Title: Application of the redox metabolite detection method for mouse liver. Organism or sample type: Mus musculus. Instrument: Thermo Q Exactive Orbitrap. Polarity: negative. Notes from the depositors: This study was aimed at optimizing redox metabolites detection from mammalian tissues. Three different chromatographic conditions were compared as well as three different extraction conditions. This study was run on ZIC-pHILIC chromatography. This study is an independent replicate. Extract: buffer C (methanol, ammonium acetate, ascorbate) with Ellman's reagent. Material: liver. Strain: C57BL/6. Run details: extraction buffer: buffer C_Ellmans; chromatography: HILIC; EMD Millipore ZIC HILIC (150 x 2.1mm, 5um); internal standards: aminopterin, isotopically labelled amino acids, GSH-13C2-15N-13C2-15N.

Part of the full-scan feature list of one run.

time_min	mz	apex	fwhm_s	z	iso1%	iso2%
3.99	189.992	1.0e6	10	-	-	-
4.02	153.997	9.5e7	31	-	-	-
4.02	199.010	1.2e7	25	1	9	-
4.02	260.992	1.2e7	23	1	21	-
4.02	205.987	8.2e6	28	1	12	12
4.02	352.971	5.0e6	23	-	-	-
4.02	203.995	4.4e6	25	-	-	-
4.02	215.995	4.0e6	23	-	-	-
4.02	204.979	3.8e6	26	-	-	-
4.02	232.986	2.6e6	9	-	-	-
4.02	175.010	2.5e6	28	-	-	-
4.02	151.981	2.3e6	28	-	-	-
4.02	214.987	2.2e6	22	-	-	-
4.02	228.979	2.2e6	21	-	-	-
4.02	201.021	2.0e6	21	-	-	-
4.02	202.987	1.6e6	22	-	-	-
4.02	306.967	1.4e6	6	-	-	-
4.02	212.018	1.4e6	16	-	-	-
4.02	82.996	9.7e5	7	-	-	-
4.02	201.997	9.1e5	12	-	-	-
4.04	286.972	7.7e5	23	-	-	-
4.04	228.013	8.6e6	25	-	-	-
4.04	257.993	8.2e6	9	-	-	-
4.04	394.987	4.3e6	15	-	-	-
4.04	216.979	3.4e6	26	-	-	-
4.04	258.004	3.2e6	19	-	-	-
4.04	226.009	1.8e6	7	-	-	-
4.04	258.012	1.7e6	9	-	-	-
4.04	228.996	1.3e6	8	-	-	-
4.04	258.028	1.1e6	7	-	-	-
4.04	234.985	1.1e6	13	-	-	-
4.04	395.023	9.6e5	9	-	-	-
4.04	261.990	7.7e5	8	-	-	-
4.04	176.984	7.6e5	9	-	-	-
4.07	394.931	1.8e6	7	-	-	-
4.07	258.008	1.3e6	9	-	-	-
4.07	258.090	1.3e6	8	-	-	-
4.07	229.998	1.0e6	11	-	-	-
4.09	257.959	1.9e6	6	-	-	-
4.09	257.951	8.5e5	2	-	-	-
4.09	307.003	6.7e5	3	-	-	-
4.12	257.970	3.7e6	4	-	-	-
4.12	395.000	2.0e6	4	-	-	-
4.14	103.040	1.8e6	18	-	-	-
4.19	134.047	1.2e6	21	-	-	-
4.24	94.981	3.1e6	22	-	-	-
4.24	227.202	7.6e5	98	-	-	-
4.24	325.185	7.4e5	74	-	-	-
4.31	218.104	9.3e5	19	-	-	-
4.34	94.981	2.9e6	6	-	-	-
4.36	494.891	7.0e5	3	1	24	-
4.39	157.123	7.9e5	470	-	-	-
4.43	94.981	3.1e6	6	-	-	-
4.46	426.937	8.4e5	5	-	-	-
4.46	155.993	6.7e5	15	-	-	-
4.48	135.971	9.9e5	38	-	-	-
4.51	166.018	1.1e6	9	-	-	-
4.53	143.108	9.0e5	38	-	-	-
4.56	94.981	3.1e6	9	-	-	-
4.58	561.992	7.9e5	19	-	-	-
4.63	362.993	1.3e7	24	1	16	2
4.63	275.013	1.3e7	24	1	12	4
4.63	228.013	1.2e7	24	-	-	-
4.63	272.002	5.3e6	24	1	14	4
4.63	198.015	2.9e6	27	-	-	-
4.63	758.971	2.9e6	28	1	36	-
4.63	269.039	1.5e6	23	-	-	-
4.63	245.015	1.4e6	21	1	13	-
4.66	91.022	1.0e6	41	-	-	-
4.66	145.051	6.4e5	22	-	-	-
4.68	111.020	1.5e6	6	-	-	-
4.68	229.016	1.5e6	24	1	6	5
4.71	103.040	8.4e5	7	-	-	-
4.73	181.051	8.0e5	24	-	-	-
4.76	726.997	9.4e5	24	1	39	14
4.78	135.971	9.3e5	9	-	-	-
4.88	111.020	5.6e6	19	1	5	-
4.88	94.981	3.3e6	21	-	-	-
4.88	243.062	8.4e5	18	1	14	-
4.90	164.072	4.1e6	19	1	9	-
4.90	89.024	3.2e6	4	-	-	-
4.90	103.040	2.0e6	10	1	5	-
5.05	90.028	2.1e6	7	-	-	-
5.08	138.986	5.9e6	4	1	7	5
5.08	307.989	1.4e6	4	1	10	-
5.08	135.971	1.2e6	16	-	-	-
5.08	178.992	7.2e5	7	-	-	-
5.10	91.022	8.7e5	25	-	-	-
5.15	94.981	2.9e6	6	-	-	-
5.15	89.021	7.1e5	9	-	-	-
5.20	89.024	1.0e8	13	-	-	-
5.25	94.981	3.1e6	6	-	-	-
5.25	135.031	1.6e6	21	1	5	-
5.25	135.971	8.1e5	13	-	-	-
5.28	89.024	1.2e8	9	-	-	-
5.28	91.029	8.9e5	22	-	-	-
5.28	91.040	7.1e5	18	-	-	-
5.33	89.022	8.3e5	4	-	-	-
5.35	90.028	4.0e6	19	-	-	-
5.40	89.024	1.1e8	10	-	-	-
5.43	394.966	1.3e8	3	1	16	8
5.43	257.982	3.7e7	3	1	13	10
5.43	187.042	2.6e7	16	1	6	1
5.43	306.986	1.1e7	3	1	12	8
5.43	186.046	6.4e6	16	-	-	-
5.43	138.986	4.9e6	7	-	-	-
5.43	229.987	3.6e6	3	1	12	7
5.43	221.012	2.4e6	3	1	4	3
5.43	350.976	1.3e6	3	1	12	12
5.43	583.016	1.1e6	3	1	25	8
5.43	135.971	1.0e6	6	-	-	-
5.43	260.993	8.4e5	3	1	17	15
5.43	426.938	8.2e5	6	1	22	14
5.43	598.975	7.8e5	3	1	25	-
5.43	273.976	7.1e5	3	1	10	-
5.43	275.980	6.9e5	3	-	-	-
5.50	94.981	2.2e6	7	-	-	-
5.53	193.072	6.4e5	19	-	-	-
5.55	583.015	7.1e5	3	1	25	-
5.55	394.966	1.7e8	3	1	17	8
5.55	89.024	6.2e7	7	-	-	-
5.55	257.982	3.7e7	3	1	13	11
5.55	306.985	1.3e7	3	1	12	9
5.55	153.997	9.6e6	9	1	6	4
5.55	790.942	7.7e6	9	1	35	23
5.55	130.087	5.8e6	21	-	-	-
5.55	229.987	3.6e6	3	1	10	9
5.55	169.992	2.8e6	9	1	8	-
5.55	135.971	1.4e6	6	-	-	-
5.55	350.976	1.3e6	3	1	15	8
5.55	260.993	1.2e6	3	1	11	6
5.55	178.992	1.0e6	9	-	-	-
5.55	426.937	9.9e5	3	1	17	13
5.55	362.994	7.4e5	3	1	12	-
5.55	276.987	7.2e5	3	-	-	-
5.55	275.979	6.6e5	3	-	-	-
5.55	275.013	6.5e5	3	1	15	-
5.60	138.986	4.7e6	7	1	7	5
5.60	258.985	4.7e6	3	-	-	-
5.60	152.989	4.0e6	9	-	-	-
5.60	229.987	3.2e6	3	1	12	9
5.60	350.976	1.5e6	3	1	14	9
5.60	110.991	7.9e5	9	-	-	-
5.60	122.991	6.8e5	9	-	-	-
5.75	364.991	6.6e6	24	-	-	-
5.75	274.000	1.6e6	30	-	-	-
5.78	89.025	8.0e6	6	-	-	-
5.78	143.108	7.7e5	6	-	-	-
5.80	365.995	1.0e6	24	-	-	-
5.83	89.024	8.7e6	9	-	-	-
5.83	128.035	6.9e5	9	-	-	-
5.88	135.971	8.0e5	19	-	-	-
5.90	408.091	1.8e6	9	1	19	8
5.90	196.073	1.1e6	9	1	7	-
5.90	217.083	7.9e5	9	1	11	-
5.93	128.035	2.1e6	10	1	6	-
5.93	129.019	8.9e5	12	-	-	-
5.93	203.542	7.4e5	9	2	17	-
5.95	267.073	7.4e6	18	1	10	1
5.95	91.022	7.4e5	4	-	-	-
5.98	138.986	1.1e6	21	-	-	-
6.00	135.031	2.3e6	16	1	6	-
6.03	94.981	2.8e6	13	-	-	-
6.03	91.022	8.1e5	4	-	-	-
6.08	135.971	6.9e5	12	-	-	-
6.10	116.072	1.1e6	18	1	6	-
6.20	187.073	5.1e6	15	1	8	1
6.20	203.083	1.4e6	19	-	-	-
6.20	143.108	7.7e5	93	-	-	-
6.22	129.019	1.4e6	25	-	-	-
6.24	394.966	1.1e8	3	1	18	9
6.24	257.982	2.9e7	3	1	14	13
6.24	306.986	1.1e7	3	1	13	9
6.24	229.987	1.6e6	3	1	12	13
6.24	350.976	1.2e6	3	1	13	-
6.24	260.993	1.0e6	3	1	13	-
6.24	364.991	9.6e5	3	1	15	7
6.24	275.979	7.0e5	3	-	-	-
6.24	303.975	6.5e5	3	-	-	-
6.25	124.991	2.2e6	16	1	3	-
6.25	790.942	1.1e6	6	-	-	-
6.37	394.965	2.7e7	3	1	17	8
6.37	306.985	1.9e6	3	1	12	8
6.37	135.971	8.8e5	12	1	2	-
6.40	94.981	2.8e6	25	-	-	-
6.42	91.022	8.8e5	19	-	-	-
6.45	89.024	2.5e6	6	-	-	-
6.52	394.966	3.5e7	3	1	17	8
6.52	257.982	4.0e6	3	1	14	16
6.52	306.985	2.6e6	3	1	12	9
6.52	790.942	8.3e5	6	-	-	-
6.62	129.019	3.2e6	17	-	-	-
6.65	163.061	7.1e5	21	-	-	-
6.67	191.020	3.9e6	24	-	-	-
6.72	394.966	2.5e7	5	1	16	8
6.72	306.985	1.8e6	5	1	11	10
6.73	257.982	3.5e6	3	1	13	13
6.73	91.022	8.9e5	12	-	-	-
6.73	790.942	8.2e5	5	-	-	-
6.80	94.981	2.8e6	15	-	-	-
6.80	135.971	8.6e5	20	-	-	-
6.82	394.966	3.5e7	3	1	17	8
6.82	257.982	5.0e6	3	1	13	12
6.82	306.985	2.7e6	3	1	12	8
6.85	151.026	6.6e6	20	-	-	-
6.92	394.966	1.2e8	3	1	17	8
6.92	257.982	1.6e7	3	1	15	15
6.92	306.986	9.2e6	3	1	13	9
6.92	260.993	9.1e5	3	1	14	9
6.92	350.976	7.0e5	3	1	14	9
6.92	426.938	6.6e5	3	1	15	10
6.93	153.997	5.9e6	6	1	7	5
6.93	790.942	4.2e6	6	1	35	-
6.93	94.981	2.8e6	6	-	-	-
6.93	169.992	1.5e6	6	-	-	-
6.93	152.989	1.5e6	6	-	-	-
6.93	229.987	1.3e6	3	-	-	-
6.98	91.022	8.7e5	9	-	-	-
7.07	394.965	3.4e7	3	1	17	8
7.07	257.982	3.3e6	3	1	12	15
7.07	306.985	2.5e6	3	1	12	9
7.10	116.072	2.2e6	20	1	7	-
7.10	91.022	8.2e5	8	-	-	-
7.20	394.966	3.4e7	4	1	16	8
7.20	257.982	3.8e6	3	1	13	13
7.20	306.985	2.3e6	4	1	12	9
7.20	790.942	1.2e6	5	-	-	-
7.25	784.155	9.7e5	17	1	30	9
7.27	391.572	9.5e5	15	2	35	-
7.30	105.019	1.3e6	20	1	3	-
7.33	257.982	5.1e6	10	1	13	14
7.33	91.022	9.0e5	11	-	-	-
7.33	152.989	6.7e5	14	-	-	-
7.38	114.056	1.0e6	11	-	-	-
7.40	91.022	9.5e5	6	-	-	-
7.40	143.108	7.1e5	12	-	-	-
7.43	153.997	3.1e6	14	1	7	5
7.43	790.942	2.1e6	6	1	33	18
7.43	169.992	6.5e5	12	-	-	-
7.45	394.966	4.6e7	10	1	16	8
7.45	306.985	3.6e6	10	1	12	7
7.50	283.069	1.9e6	17	1	11	-
7.50	180.067	1.4e6	20	1	10	-
7.58	91.022	8.9e5	5	-	-	-
7.60	94.981	2.8e6	69	-	-	-
7.68	394.966	1.4e8	3	1	16	8
7.68	257.982	1.9e7	3	1	13	12
7.68	306.986	1.1e7	3	1	12	7
7.68	153.997	8.8e6	6	1	6	4
7.68	790.942	7.2e6	6	1	36	-
7.68	138.986	2.6e6	6	-	-	-
7.68	152.989	2.4e6	6	-	-	-
7.68	169.992	2.2e6	6	-	-	-
7.68	229.987	1.8e6	3	1	9	9
7.68	260.993	9.5e5	3	1	11	7
7.68	364.991	9.1e5	3	1	20	8
7.68	350.976	8.9e5	3	1	15	7
7.73	394.966	5.5e7	3	1	17	7
7.73	257.982	5.9e6	3	1	13	12
7.73	306.986	4.0e6	3	1	12	9
7.78	143.108	7.3e5	27	-	-	-
7.80	335.050	1.1e6	17	1	11	-
7.80	173.009	6.6e5	45	1	7	-
7.88	167.021	1.1e7	18	1	5	1
7.88	331.054	2.1e6	15	1	11	-
7.90	394.966	2.1e7	3	1	17	8
7.90	306.985	1.6e6	3	1	12	9
7.90	257.981	9.7e5	3	1	14	21
7.90	163.025	9.2e6	19	1	6	1
7.90	103.004	2.4e6	19	1	4	1
7.90	335.043	1.2e6	3	1	15	2
7.93	307.048	1.1e6	12	1	11	1
7.95	403.556	1.6e6	12	2	29	-
7.95	254.698	1.3e6	12	3	24	-
7.98	808.123	8.3e5	15	1	28	13
8.03	165.041	2.1e6	19	1	6	1
8.05	316.991	2.2e6	15	1	10	9
8.05	226.997	2.1e6	31	1	7	36
8.05	383.115	1.7e6	16	1	13	4
8.05	279.053	1.6e6	10	1	9	12
8.07	395.969	7.0e5	4	-	-	-
8.08	135.030	1.1e7	18	1	4	1
8.10	91.022	8.7e5	13	-	-	-
8.15	153.997	6.1e6	6	1	6	5
8.15	306.985	3.5e6	3	1	13	8
8.15	245.043	2.1e6	14	1	6	3
8.15	350.976	9.1e5	2	-	-	-
8.15	135.971	7.2e5	9	-	-	-
8.18	145.014	9.8e6	18	1	5	1
8.25	572.081	1.9e6	12	-	-	-
8.28	138.986	1.9e6	6	-	-	-
8.28	335.043	1.1e6	3	-	-	-
8.28	91.022	8.4e5	4	1	5	5
8.30	394.965	1.2e8	3	1	17	8
8.30	257.982	1.4e7	3	1	13	15
8.30	229.987	1.3e6	3	-	-	-
8.30	260.993	8.7e5	3	1	12	-
8.30	350.976	7.6e5	3	-	-	-
8.30	306.985	9.7e6	3	1	13	9
8.30	153.997	8.1e6	4	1	6	4
8.30	169.992	2.1e6	4	-	-	-
8.30	152.989	1.8e6	4	-	-	-
8.30	426.937	6.7e5	3	1	21	-
8.38	394.966	2.0e7	3	1	16	8
8.38	306.985	1.5e6	3	1	13	-
8.38	257.982	1.5e6	3	1	13	17
8.38	91.022	8.9e5	6	-	-	-
8.38	181.072	6.6e5	18	-	-	-
8.45	113.024	8.4e5	6	-	-	-
8.48	101.024	6.9e5	9	-	-	-
8.50	394.966	3.3e7	3	1	16	8
8.50	306.985	2.5e6	3	1	13	10
8.50	257.982	1.9e6	3	1	12	22
8.50	139.985	4.1e6	14	1	2	-
8.50	153.997	2.3e6	8	-	-	-
8.50	790.942	1.3e6	5	-	-	-
8.50	91.022	9.3e5	8	-	-	-
8.50	135.971	6.9e5	15	-	-	-
8.53	94.981	3.0e6	26	-	-	-
8.53	215.033	9.2e5	25	-	-	-
8.58	89.024	3.2e6	13	-	-	-
8.60	306.986	1.5e6	6	1	12	7
8.60	101.024	1.4e6	7	-	-	-
8.62	394.965	1.8e7	6	1	14	8
8.62	257.982	8.2e5	6	-	-	-
8.65	195.051	1.3e8	18	1	7	1
8.65	399.096	1.4e7	12	1	13	3
8.65	398.099	3.5e6	12	-	-	-
8.65	391.110	1.2e6	10	1	14	-
8.65	177.041	9.8e5	18	-	-	-
8.68	89.024	4.4e6	6	-	-	-
8.68	71.014	1.7e6	12	-	-	-
8.68	369.085	8.1e5	13	-	-	-
8.70	139.985	1.9e6	4	-	-	-
8.70	91.022	9.4e5	52	-	-	-
8.73	94.981	3.0e6	16	-	-	-
8.73	353.054	1.1e6	15	-	-	-
8.73	195.042	8.1e5	18	-	-	-
8.73	143.108	7.5e5	79	-	-	-
8.73	85.029	7.2e5	6	-	-	-
8.75	394.966	3.6e7	3	1	16	7
8.75	383.101	1.1e7	16	1	13	4
8.75	165.041	3.2e6	18	1	6	-
8.75	306.985	2.9e6	3	1	12	9
8.75	382.105	2.7e6	18	-	-	-
8.75	153.997	2.1e6	6	-	-	-
8.75	257.982	1.7e6	3	1	12	18
8.75	367.106	1.6e6	24	-	-	-
8.75	119.035	9.8e5	13	-	-	-
8.75	195.061	8.0e5	7	-	-	-
8.75	287.010	6.6e5	3	2	21	-
8.78	154.062	6.0e6	13	1	7	-
8.78	288.120	3.7e6	12	-	-	-
8.80	664.120	1.4e6	13	1	24	7
8.80	89.024	4.7e6	10	1	5	-
8.82	371.084	6.5e6	9	1	13	-
8.83	179.056	2.6e6	33	-	-	-
8.83	101.024	2.5e6	24	1	5	-
8.83	363.074	2.3e6	10	1	13	-
8.83	71.014	2.0e6	6	-	-	-
8.83	143.035	1.0e6	35	-	-	-
8.85	379.069	3.2e6	9	1	13	3
8.85	119.035	1.3e6	16	1	6	33
8.85	147.030	1.0e6	43	1	7	-
8.85	378.073	8.9e5	9	-	-	-
8.88	394.966	2.8e7	3	1	15	8
8.88	191.020	4.8e6	19	1	9	-
8.88	113.024	4.1e6	22	-	-	-
8.88	367.053	2.5e6	15	1	13	3
8.88	306.986	1.7e6	4	1	14	11
8.88	87.009	1.5e6	10	-	-	-
8.88	570.999	8.3e5	3	1	29	6
8.93	359.043	8.7e6	26	1	15	-
8.93	71.014	2.4e6	19	-	-	-
8.93	358.047	2.3e6	25	-	-	-
8.93	129.019	1.6e6	83	1	7	-
8.93	161.046	1.2e6	40	-	-	-
8.93	85.030	8.2e5	26	-	-	-
8.95	175.031	2.7e6	22	-	-	-
8.95	126.003	2.1e6	6	-	-	-
8.97	175.017	3.0e6	10	-	-	-
8.97	88.040	2.2e6	18	-	-	-
8.97	171.007	1.3e6	18	-	-	-
8.97	175.013	1.2e6	16	-	-	-
8.97	175.037	7.8e5	22	-	-	-
8.97	381.111	7.7e5	12	-	-	-
8.99	396.961	8.2e5	3	1	20	-
9.00	395.969	1.7e6	4	1	8	10
9.00	318.096	9.2e5	13	-	-	-
9.00	432.128	6.5e5	13	-	-	-
9.02	175.017	4.4e6	15	-	-	-
9.02	175.035	1.9e6	21	-	-	-
9.05	115.004	1.9e7	21	1	5	-
9.05	351.057	1.3e7	21	1	15	-
9.05	522.088	7.9e6	12	1	19	5
9.05	174.017	3.6e6	25	-	-	-
9.07	346.056	3.9e7	13	1	10	2
9.07	175.025	6.3e8	21	1	7	1
9.07	471.071	6.6e6	12	1	14	3
9.07	79.957	6.7e5	9	-	-	-
